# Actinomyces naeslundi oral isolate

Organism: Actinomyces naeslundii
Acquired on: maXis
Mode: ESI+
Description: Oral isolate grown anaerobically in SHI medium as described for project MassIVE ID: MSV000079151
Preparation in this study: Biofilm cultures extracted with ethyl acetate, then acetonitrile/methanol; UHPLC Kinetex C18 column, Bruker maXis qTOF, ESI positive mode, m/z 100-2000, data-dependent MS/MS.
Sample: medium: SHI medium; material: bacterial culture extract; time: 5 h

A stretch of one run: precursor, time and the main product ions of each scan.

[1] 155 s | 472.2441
130.0474 8
143.1142 10
143.8851 7
155.0875 10
173.0877 8
187.0741 7
189.0867 9
191.0969 7
195.0735 8
250.9407 8
259.0155 6
268.1578 8
282.1352 10
297.2104 9
302.1348 100
302.1785 6
303.1369 28
322.2910 10
322.8451 8
325.0408 8
337.2303 11
351.9590 7
358.8696 8
371.1699 8
399.6991 8
401.0172 9
401.1288 8
401.4238 10
403.7878 6
410.4979 11
410.9134 9
415.2251 7
431.8241 7
433.5131 11
434.1349 6
467.7224 7

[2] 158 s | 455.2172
102.0515 4
153.1366 4
167.0793 4
169.1371 4
181.0960 3
189.9294 5
195.0756 3
196.0727 4
198.1319 3
200.1005 4
215.1387 100
216.1405 12
217.1473 4
226.1258 4
237.9264 4
241.0896 4
254.8874 4
261.8675 5
263.9003 5
286.1474 4
291.0972 4
310.1457 5
320.1105 4
321.0952 4
338.1349 8
341.2330 4
368.1661 5
398.2242 4
410.6995 5
424.8590 4
428.8186 4
437.2127 6
449.6763 4
451.4929 5
452.6692 5
455.2160 12

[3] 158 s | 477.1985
138.0502 7
140.0650 7
166.1083 8
174.9569 8
175.1122 8
181.0746 7
183.9973 7
194.9512 7
203.1184 7
207.1116 6
212.1426 6
237.1232 9
251.0069 7
263.0346 8
264.0587 6
280.1963 7
281.0653 8
286.0363 9
306.1178 7
313.9883 10
329.0537 8
342.6977 6
357.0211 7
359.2545 7
378.1315 13
379.1293 8
398.9832 7
401.1566 8
411.0585 7
431.1998 8
431.9812 8
433.9690 6
434.0851 7
467.6707 8
475.2154 8
477.1931 100

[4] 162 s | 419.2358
114.0583 11
115.0851 8
124.9621 9
127.1519 10
143.0854 14
143.1159 23
149.0174 9
158.0919 9
171.1106 19
193.0774 8
223.9822 9
226.1183 9
232.1509 9
249.1313 11
255.1451 9
261.0116 7
284.0909 7
293.1007 10
297.1522 8
323.1814 11
325.1916 9
326.1757 7
327.0641 9
334.1202 8
334.1767 100
334.6831 11
335.1898 7
335.6790 7
341.2405 9
354.0867 9
356.0180 8
363.2567 8
371.2505 8
376.0940 9
411.2040 15
417.1253 7

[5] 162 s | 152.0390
106.0753 6
108.0811 7
111.0433 5
120.0780 6
129.0241 7
130.9318 5
132.0033 7
134.0951 27
135.1031 71
135.9921 3
136.0361 5
136.1085 24
150.1279 100

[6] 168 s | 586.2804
130.0497 66
187.1040 59
212.1020 64
235.0585 71
240.1110 65
244.1306 58
250.1217 66
258.9859 65
288.9045 58
296.1169 60
301.8914 68
332.1585 61
342.1380 66
345.1780 64
348.7516 65
353.6711 60
382.3957 85
383.8916 72
390.1755 66
396.1935 100
421.0363 72
441.5097 60
446.4243 68
464.7316 81
483.2214 66
501.2371 61
519.2543 62
538.8454 69
546.7695 87
566.2762 94
567.3424 64
571.2883 67
575.2850 84
575.7839 79
576.2795 80
583.6604 66

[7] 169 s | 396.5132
127.0913 59
131.0001 48
143.0810 64
168.0454 57
178.0026 53
215.1348 53
221.9199 58
223.7559 53
232.0629 61
232.0872 100
234.0834 69
240.0894 58
253.0859 56
254.9827 49
274.1167 50
275.1094 79
291.1414 56
291.9366 49
301.1311 62
311.7003 52
312.1608 97
324.1372 73
325.1018 51
327.1088 54
331.1618 75
348.9747 50
352.1419 62
363.0783 55
366.9919 52
377.0130 51
377.1174 53
381.6683 56
382.9524 49
390.1559 52
391.1747 53

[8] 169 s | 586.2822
116.0671 7
130.0928 6
137.0757 7
143.1171 6
153.0997 6
183.0753 6
187.0741 11
205.0803 7
211.1120 7
212.1021 7
242.1136 7
285.2023 8
311.1748 12
339.1695 6
345.1707 7
345.9920 7
419.1560 6
456.2587 6
468.0281 6
475.7407 6
477.2090 8
483.2169 7
484.2258 6
487.3881 7
491.2004 8
539.9456 7
541.2155 6
555.1923 7
559.2416 6
575.2720 6
575.7638 7
575.7972 9
576.2653 6
584.2473 6
584.7814 6
586.2784 100

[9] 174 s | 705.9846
304.7926 13
332.0897 15
365.1290 12
380.0992 12
392.9401 11
398.6653 11
422.9661 11
455.9781 11
463.8696 13
476.6830 13
491.0945 13
495.8957 17
515.4384 12
521.1971 11
533.2379 11
540.0010 11
548.1805 16
561.3804 20
568.1531 13
599.6396 10
602.3035 12
603.8137 17
618.2229 11
622.0203 10
633.0714 15
634.8653 14
644.0118 100
644.7217 10
645.0076 30
650.7237 11
665.6682 11
682.7570 13
687.8574 17
702.7720 10
703.7056 15
705.9753 43

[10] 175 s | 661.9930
136.0733 14
189.0228 13
189.0857 9
203.0987 12
217.0111 10
300.1512 10
350.1543 11
375.1683 8
414.2396 12
420.1876 8
429.1939 11
457.8798 10
458.2078 10
496.8936 8
501.2372 9
508.9392 12
521.1837 10
554.4283 12
561.6919 13
567.2287 10
595.0870 10
613.1363 15
615.5978 12
620.5650 13
622.0157 11
638.2548 11
639.9402 10
641.0053 13
641.5070 13
642.9847 12
643.1664 10
653.3105 9
657.9631 8
659.9827 100
660.2674 12
661.9861 19

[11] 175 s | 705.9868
186.0874 15
193.9855 11
273.0799 10
289.1787 10
302.9748 14
318.0677 11
327.1505 11
353.9669 11
384.0711 10
395.9521 10
398.1093 12
410.1635 10
424.4861 12
455.9867 13
460.9340 12
479.2241 11
508.9841 16
517.9990 10
519.0867 10
529.0596 13
554.4658 13
559.1760 10
565.1640 12
602.0319 33
603.4911 12
623.4243 19
635.5477 12
641.4918 14
644.0081 100
645.0127 18
653.9517 15
655.9023 10
661.9253 15
680.6060 12
702.6609 17
705.9908 17

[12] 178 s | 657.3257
120.0829 21
157.0626 20
235.1261 21
246.1061 23
254.1097 22
280.1299 41
311.1772 21
312.6605 25
314.1682 83
315.1724 23
335.6538 23
365.1482 21
374.1591 22
399.3055 24
462.4479 21
474.2011 29
492.7411 22
497.2530 24
514.1381 22
515.8317 22
543.2620 21
543.9905 23
571.7311 21
594.8638 25
596.1022 23
597.8284 25
599.7910 24
614.1075 39
623.0369 25
629.2767 25
630.3006 21
639.3212 23
641.0012 35
648.8216 25
655.3322 25
657.3291 100

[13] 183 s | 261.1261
96.0448 10
98.0623 9
107.0470 9
114.0540 22
120.0797 42
127.0195 11
127.0532 9
131.0463 32
131.0935 14
132.9366 10
136.0731 14
139.0799 12
156.0317 12
157.1050 8
160.8918 8
164.9127 8
169.0610 15
170.0661 28
170.0975 12
171.0671 9
171.1009 10
177.9973 10
187.0333 9
187.1231 13
189.2088 10
193.9217 16
196.9137 12
207.0287 10
212.1253 9
226.9706 11
233.1295 11
236.9544 10
241.0835 11
246.0714 9
257.9245 11
261.1246 100

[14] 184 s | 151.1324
91.0672 4
94.0618 4
105.0690 4
107.0656 4
110.0059 4
110.9741 5
111.0811 4
118.9190 4
119.9216 4
120.0826 5
122.0229 5
122.0956 7
132.0024 10
134.0956 29
135.1031 100
136.1056 13
151.1289 30

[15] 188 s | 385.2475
100.9848 12
127.0843 15
128.0759 11
155.0802 16
157.0900 10
169.1333 14
171.1139 8
199.1052 16
215.1382 100
215.9364 9
216.1424 36
229.0772 11
244.0870 9
249.1022 8
256.0549 10
259.1372 8
272.1603 29
274.1530 9
282.1049 11
285.1074 10
286.1710 10
297.8695 9
299.2347 10
313.1031 10
331.2110 9
332.9861 8
339.2386 22
340.1347 8
340.2233 8
352.1494 12
361.0202 13
367.1893 8
369.7144 8
375.1451 9
383.2719 8
383.3351 9

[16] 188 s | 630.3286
115.0893 15
129.1007 13
147.0726 23
194.1241 13
215.0395 15
228.0993 15
230.1086 13
240.1285 18
244.1274 48
245.0550 18
246.1310 14
258.1549 13
259.1532 13
297.1349 17
337.1828 12
369.1895 17
373.3202 13
387.2289 12
393.1295 14
401.4118 18
412.7753 15
414.2322 13
421.4122 20
436.9343 14
447.1184 14
499.1496 16
505.5370 18
506.5802 13
517.5189 16
557.2198 13
566.9587 21
572.7782 15
604.9047 16
624.7366 15
628.2435 15
630.3219 100

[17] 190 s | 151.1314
93.0646 8
95.0662 8
108.0873 6
120.0798 8
122.0947 7
127.0105 6
128.9490 7
132.0051 8
132.0226 6
132.0775 6
134.0951 31
135.1032 100
136.1081 8
138.1730 7
148.1126 7
151.1295 30

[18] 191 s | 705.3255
158.0219 11
169.0609 8
171.0931 10
188.1018 13
203.0108 10
233.1314 8
254.0907 8
257.1261 10
257.1676 9
260.1260 14
301.1900 10
372.8283 8
383.1552 9
385.2148 8
407.1904 11
418.1980 9
484.4358 8
519.9658 8
541.2090 10
543.9441 8
553.6508 9
573.9560 9
597.8187 8
602.0215 21
622.0306 9
627.2067 9
635.2769 9
637.9835 8
644.0031 100
645.0164 22
654.7358 8
658.7189 11
664.2777 9
686.0009 10
703.7751 9
705.3221 28

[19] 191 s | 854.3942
233.0751 9
235.1047 7
235.1291 9
235.1629 9
237.1015 7
248.1115 8
311.1737 8
367.1933 8
490.1602 10
500.3555 8
520.4888 7
531.8512 8
558.5833 7
567.0771 11
581.9407 8
593.7382 7
622.0381 11
624.2794 9
636.3508 8
637.9181 8
644.0091 100
645.0211 31
646.0140 7
646.6639 10
655.9789 8
670.1432 9
706.9883 8
775.8340 14
776.3177 24
791.2203 8
799.0601 8
801.3457 8
833.9465 11
843.3771 10
851.2540 13
854.3916 14

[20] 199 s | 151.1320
107.0676 11
107.1232 3
108.8563 6
110.9741 6
118.0611 6
120.0806 19
122.0944 6
122.1505 3
126.9724 5
128.0196 5
128.9830 5
131.9999 7
134.0972 28
134.9913 7
135.1034 100
136.1054 15
136.8731 3
138.0584 8
138.0842 4
148.1102 5
149.1195 6
151.1315 24

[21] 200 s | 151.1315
92.0594 3
93.0589 6
106.0712 6
107.0717 4
113.9627 5
116.9995 5
120.0807 16
132.0054 5
134.0963 42
135.1029 100
135.1324 7
136.1080 14
140.0061 4
149.0490 4
151.1308 29

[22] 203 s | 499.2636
156.0914 20
187.1127 29
207.0974 17
217.1218 20
244.1266 37
245.1337 22
252.1307 16
257.1196 15
277.0969 15
296.1546 22
314.1692 100
340.0100 16
342.6794 17
346.1522 25
363.1429 16
363.1743 19
390.6986 19
391.1940 15
391.4267 17
391.7102 20
392.2067 16
397.4821 15
398.2045 15
418.2172 19
418.7160 16
425.2490 16
440.1309 18
446.2141 23
451.5184 18
464.4399 16
474.2102 18
475.2112 21
475.6842 16
482.7769 16
493.2409 21
497.7234 15

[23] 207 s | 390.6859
101.0708 47
122.0209 50
149.0251 77
196.9962 44
230.0783 46
255.9911 65
256.0962 47
261.1401 46
274.9707 54
281.1175 58
299.8340 47
304.1293 49
331.1473 53
334.1637 44
335.2305 46
338.9795 52
339.0051 44
339.9915 56
348.1089 42
349.0015 100
361.1696 57
368.1701 44
369.0242 50
369.4541 49
374.3706 43
379.0173 54
380.0991 50
382.1777 46
382.6525 46
382.8316 49

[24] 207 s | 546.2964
116.0698 15
136.0733 42
137.0780 9
143.1151 23
157.0975 10
164.0627 12
187.0659 10
204.9404 10
215.1329 10
233.1277 100
234.1325 12
245.1297 12
261.1227 64
262.1070 11
262.1299 20
268.1617 18
269.1507 9
278.1115 8
279.1280 14
333.1531 10
345.0486 13
349.1940 9
359.2394 9
376.1851 97
377.1878 26
382.0999 8
415.6753 8
431.2236 34
440.9327 12
455.0478 12
518.5470 11
534.7370 10
537.2324 9
543.7441 9
544.7516 9
546.2958 36

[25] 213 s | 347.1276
92.0479 11
153.0407 10
155.0836 9
162.0526 10
168.0119 9
190.9402 10
194.9458 14
207.0946 11
226.0900 13
227.0783 11
227.1176 12
229.0954 20
232.9127 10
236.0730 9
241.0310 9
241.0972 17
247.1469 15
256.0995 18
256.9761 10
265.0916 9
283.1123 9
285.0814 9
286.0904 12
288.0630 11
293.0804 10
293.8884 9
295.0700 12
302.1183 11
304.1850 9
314.0908 11
315.1110 11
316.9507 11
329.1087 19
339.8083 14
345.2485 11
347.1240 100

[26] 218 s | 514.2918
101.0708 9
129.1028 8
135.0029 11
159.0788 30
173.0956 7
173.1349 9
183.1470 10
186.0847 9
221.9437 8
229.1540 100
230.1615 12
231.1605 8
258.1358 9
278.0652 8
286.1393 16
287.1551 8
302.9402 9
305.1577 10
327.8745 9
328.2254 10
329.2165 8
371.8683 8
392.6800 10
401.6753 8
412.8726 11
413.1921 8
415.7122 9
421.8865 9
429.7096 15
453.1652 8
466.5570 11
473.4733 8
475.6671 10
494.5541 9
507.9207 8
514.2865 8

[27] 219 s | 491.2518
147.0633 11
171.1140 12
177.0984 12
201.1267 11
202.1214 10
207.9059 9
209.1244 10
233.0677 11
233.9374 11
238.0494 10
255.0814 13
263.1370 100
266.1217 10
270.0823 10
279.1282 9
283.1057 9
300.1444 9
356.0819 11
360.9127 10
392.1813 10
410.0709 10
410.2241 12
415.8705 12
426.7032 11
433.9486 12
442.6775 10
443.1884 12
456.7011 10
475.2115 9
479.1807 9
480.6848 13
488.2014 15
488.6941 14
489.2442 11
489.2750 10
491.2458 29

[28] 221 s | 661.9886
171.0750 10
187.0715 9
242.1138 9
267.1306 9
378.9131 9
384.2196 11
396.1900 9
426.2225 9
484.6814 11
494.0543 9
497.9680 14
510.1435 12
515.1542 10
524.7521 8
525.4772 13
526.7645 14
530.9018 8
535.0276 11
539.3912 9
549.2579 9
557.8876 11
558.0381 10
579.8928 9
586.8676 9
587.9045 13
594.3011 11
617.7332 10
619.7133 8
622.8186 11
627.6008 9
640.3032 11
640.9948 29
659.2850 14
659.8026 15
659.9833 100
660.3238 11

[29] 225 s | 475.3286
116.0715 11
171.0776 7
195.0737 7
206.9944 8
220.0887 11
223.1521 7
229.1513 22
230.1548 8
255.1133 8
260.8189 8
286.1443 12
289.9781 10
301.0917 15
303.0789 9
316.0126 7
319.1016 12
332.1262 10
359.2587 7
368.6669 9
373.9206 7
375.1779 9
387.2486 8
389.2487 8
397.8951 7
421.1919 9
423.2038 8
426.0335 7
428.6830 8
432.8590 7
434.2348 7
444.1904 11
445.4077 7
453.1991 11
472.6943 8
472.9669 7
475.3241 100

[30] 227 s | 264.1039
98.0643 8
105.0652 7
119.0797 9
120.0437 8
132.0844 8
142.0408 11
151.0432 11
151.1116 7
153.0653 8
154.0123 7
155.0860 8
159.0191 8
160.0493 19
161.0509 10
163.0371 7
168.0610 9
174.1288 8
174.9860 8
177.0225 10
178.9519 9
179.0105 9
184.1108 9
185.1195 10
187.1041 8
198.0592 8
199.0660 12
206.0734 8
211.0369 7
215.9863 8
218.0297 10
227.9492 9
228.1175 8
233.0221 8
238.9500 8
245.1266 9
264.1016 100

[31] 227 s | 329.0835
120.0764 12
136.0081 16
139.0799 13
141.1010 10
152.0477 12
154.0197 10
156.8881 9
160.0372 11
163.0701 11
181.0891 11
195.0320 9
199.0098 9
202.0167 10
209.0208 10
213.0539 19
217.1402 15
221.0256 10
245.1137 11
246.1186 17
263.0606 9
266.0938 10
267.1050 31
268.1133 20
269.0465 12
279.1681 12
283.0768 55
284.0833 20
300.1237 10
301.0856 100
302.0905 21
309.0944 17
319.0992 93
320.1000 21
321.1525 12
327.1252 12
329.0804 26

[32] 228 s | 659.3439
169.0972 37
169.1256 11
171.1114 11
174.2050 11
213.0946 13
217.1332 45
218.1374 11
245.1128 38
245.2078 11
268.1560 12
285.1486 11
312.1118 15
327.9142 11
364.0804 13
374.8832 11
379.9131 11
392.1853 22
413.2663 27
414.2701 12
415.2324 21
415.2747 12
423.1137 11
445.1640 11
483.0920 12
488.7292 11
489.2297 86
490.2288 24
490.4731 11
495.5371 15
560.2544 12
573.1978 11
622.0235 12
656.0859 13
657.4069 11
657.8193 14
659.3374 100

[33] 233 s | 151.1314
92.0537 4
94.0618 6
106.0630 5
111.0182 7
111.9491 7
120.0813 8
121.0860 5
122.0933 6
123.0783 6
131.9997 7
132.0821 4
134.0951 46
135.1040 100
135.9016 4
136.1068 9
137.1130 4
148.1053 5
151.1309 14

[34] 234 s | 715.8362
147.0754 12
171.0786 15
177.0984 13
188.0991 21
197.1304 12
260.1246 100
261.1227 13
262.1286 13
269.1248 21
279.1082 12
292.1612 13
318.1447 14
325.1989 14
354.1347 12
356.2096 13
370.1754 17
372.1574 28
396.1423 13
413.1840 14
436.2442 12
440.2647 12
484.2519 12
522.2338 14
530.5348 15
531.2226 13
532.4343 14
553.1826 17
577.2562 33
609.3380 13
611.3243 14
635.5930 15
653.7534 15
655.2939 34
659.1174 12
668.1561 14
712.8004 13

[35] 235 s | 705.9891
213.0771 7
264.1268 8
269.1476 7
312.0484 9
316.9365 11
325.1773 7
366.8882 7
383.2097 10
389.9241 7
396.1818 9
406.9454 7
410.9337 11
412.1772 9
436.1111 8
458.8769 8
473.1312 12
502.3474 9
516.9895 10
530.2368 7
542.9233 13
562.1967 10
562.2628 7
564.5917 10
570.6180 11
603.0449 7
622.0189 9
644.0077 100
645.0135 15
645.9984 10
649.9931 8
654.7000 10
674.2194 9
694.3347 9
703.9699 7
704.3132 8
705.9874 28

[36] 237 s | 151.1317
103.0492 5
107.0758 4
108.0749 4
118.0654 4
120.0788 13
121.0772 7
122.0955 4
124.9955 4
126.9992 4
128.9829 5
132.0026 8
132.0762 4
134.0948 41
134.9427 4
135.1033 100
136.1089 12
136.1406 3
137.0221 3
146.9957 4
151.1298 16

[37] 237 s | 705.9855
143.0794 9
173.1008 9
217.0697 12
217.1196 7
234.1230 9
260.1249 7
330.1016 8
361.9758 8
380.6659 8
391.9939 9
402.9006 7
495.9180 7
506.2265 7
509.0783 8
509.8644 7
523.8403 8
538.8964 7
557.2152 7
577.2643 8
582.0030 8
585.9562 9
602.0226 9
603.0462 7
622.0535 9
626.6484 11
644.0074 100
645.0066 16
647.0332 8
657.7026 7
659.2449 7
680.7824 7
681.3226 7
685.3284 8
698.3153 7
703.8641 8
705.9789 23

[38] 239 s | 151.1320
106.0692 6
107.0656 5
109.0101 6
109.0808 5
111.0077 4
115.0531 7
116.9329 6
120.0830 10
122.0983 7
123.0121 6
126.0078 6
128.9820 7
132.0033 6
134.0954 48
135.1036 100
136.0061 4
136.1091 12
136.8359 5
137.1177 8
148.1119 7
151.1310 15

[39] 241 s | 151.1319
91.0559 8
94.0677 6
104.0477 5
106.0692 5
107.0512 5
108.0812 6
110.9742 4
111.0078 5
117.0573 6
118.0677 4
119.0710 4
120.0805 14
121.0861 5
122.0868 6
128.9672 6
132.0026 12
134.0944 21
135.1042 100
136.0154 5
136.1053 16
136.8988 4
146.9958 8
148.1055 5
151.1297 23

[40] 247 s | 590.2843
92.0499 13
126.0011 9
140.0698 14
150.0494 12
169.1283 12
183.1077 10
188.9818 14
223.1076 9
235.0698 21
237.1218 30
241.1269 11
244.1215 9
253.0260 14
278.1516 9
284.0240 10
305.0396 13
312.0978 13
330.1416 13
341.9801 9
351.2107 14
360.1136 14
387.9305 9
398.1373 12
403.2005 12
404.7645 11
409.1970 10
418.9730 10
477.1915 38
479.3202 10
490.6804 12
504.8173 12
511.9475 10
526.8878 16
546.6677 12
588.2858 14
590.2787 100
